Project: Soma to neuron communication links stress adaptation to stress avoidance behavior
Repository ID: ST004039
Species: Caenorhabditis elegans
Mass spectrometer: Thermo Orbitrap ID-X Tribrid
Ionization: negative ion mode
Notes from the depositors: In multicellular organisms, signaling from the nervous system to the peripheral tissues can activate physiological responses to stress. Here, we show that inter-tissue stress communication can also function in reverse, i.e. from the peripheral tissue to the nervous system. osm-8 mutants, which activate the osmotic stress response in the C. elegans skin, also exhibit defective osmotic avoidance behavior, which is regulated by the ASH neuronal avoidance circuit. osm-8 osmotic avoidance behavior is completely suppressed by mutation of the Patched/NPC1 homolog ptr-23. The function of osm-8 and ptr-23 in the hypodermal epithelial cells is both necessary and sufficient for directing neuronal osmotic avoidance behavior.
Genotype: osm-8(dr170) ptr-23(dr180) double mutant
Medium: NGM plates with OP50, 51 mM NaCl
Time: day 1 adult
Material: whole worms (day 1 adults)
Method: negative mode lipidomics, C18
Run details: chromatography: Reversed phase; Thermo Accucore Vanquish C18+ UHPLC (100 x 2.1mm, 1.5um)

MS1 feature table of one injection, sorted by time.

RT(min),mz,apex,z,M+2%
18.53,371.244,4.9e4,-,-
18.53,436.182,4.8e4,-,-
18.53,341.123,4.7e4,-,-
18.53,463.254,4.5e4,-,-
18.53,267.160,4.5e4,-,-
18.53,728.559,4.5e4,-,-
18.53,383.243,4.4e4,-,-
18.53,515.322,4.4e4,-,-
18.53,423.384,4.3e4,-,-
18.55,876.647,2.6e5,1,-
18.55,283.228,1.0e5,-,-
18.55,413.218,9.3e4,-,-
18.55,281.139,8.9e4,-,-
18.55,271.082,7.7e4,-,-
18.55,651.604,7.0e4,-,-
18.55,289.165,6.1e4,-,-
18.55,549.291,6.1e4,-,-
18.55,313.202,6.0e4,-,-
18.55,527.322,5.0e4,-,-
18.55,369.228,4.6e4,-,-
18.55,413.290,4.5e4,-,-
18.55,453.234,4.5e4,-,-
18.55,591.338,4.4e4,-,-
18.55,561.291,4.4e4,-,-
18.55,403.270,4.4e4,-,-
18.58,707.583,3.3e5,1,13
18.58,778.617,2.6e5,-,-
18.58,986.756,1.9e5,-,-
18.58,385.259,5.4e4,-,-
18.58,297.207,5.3e4,-,-
18.58,295.228,5.3e4,-,-
18.58,531.317,5.1e4,-,-
18.58,575.307,5.0e4,-,-
18.58,403.161,4.8e4,-,-
18.58,421.244,4.8e4,-,-
18.58,487.218,4.7e4,-,-
18.58,294.179,4.7e4,-,-
18.58,295.119,4.6e4,-,-
18.58,441.285,4.4e4,-,-
18.60,280.236,5.6e4,-,-
18.60,289.093,5.0e4,-,-
18.63,980.767,2.7e5,1,21
18.63,313.078,2.0e5,-,-
18.63,917.704,7.7e4,-,-
18.66,685.609,3.5e5,-,-
18.66,901.737,1.1e5,1,-
18.66,317.977,7.2e4,-,-
18.68,652.624,2.9e5,1,-
18.68,715.620,2.6e5,-,-
18.68,954.751,1.8e5,1,-
18.68,369.264,6.4e4,-,-
18.71,387.026,8.1e4,-,-
18.73,778.617,3.3e5,-,-
18.73,710.630,3.0e5,1,-
18.73,748.606,1.8e5,-,-
18.73,413.181,8.8e4,-,-
18.73,485.239,5.5e4,-,-
18.73,531.244,5.0e4,-,-
18.73,765.478,4.9e4,2,-
18.73,455.228,4.7e4,-,-
18.73,509.260,4.7e4,-,-
18.73,462.242,4.6e4,-,-
18.76,634.612,3.7e5,1,-
18.76,776.637,2.5e5,-,-
18.76,680.619,2.2e5,-,-
18.76,721.598,8.7e4,1,-
18.76,1493.947,7.2e4,1,-
18.76,257.176,7.0e4,-,-
18.76,889.736,6.9e4,-,-
18.76,359.134,6.4e4,-,-
18.76,330.164,4.9e4,-,-
18.76,452.177,4.9e4,-,-
18.76,513.270,4.7e4,-,-
18.76,393.212,4.5e4,-,-
18.78,856.632,3.0e5,1,-
18.78,838.675,2.9e5,1,-
18.78,818.687,1.7e5,-,-
18.78,759.478,1.7e5,2,-
18.78,455.265,4.5e4,-,-
18.81,651.556,1.8e5,-,-
18.81,890.663,1.1e5,-,-
18.83,1028.767,3.2e5,1,-
18.83,1002.752,1.8e5,1,-
18.83,695.583,1.5e5,-,-
18.83,841.650,6.3e4,-,-
18.83,722.630,4.5e4,-,-
18.83,343.249,4.5e4,-,-
18.86,968.767,1.5e5,1,-
18.86,648.593,9.6e4,-,-
18.91,1030.782,1.6e5,1,-
18.91,325.202,5.6e4,-,-
18.93,325.275,4.8e4,-,-
18.99,838.622,3.6e5,1,-
18.99,313.078,1.7e5,-,-
19.01,711.625,2.5e5,-,-
19.01,828.648,1.5e5,1,-
19.01,355.249,4.4e4,-,-
19.04,665.572,3.1e5,-,-
19.04,1016.768,3.0e5,1,-
19.04,301.093,5.4e4,-,-
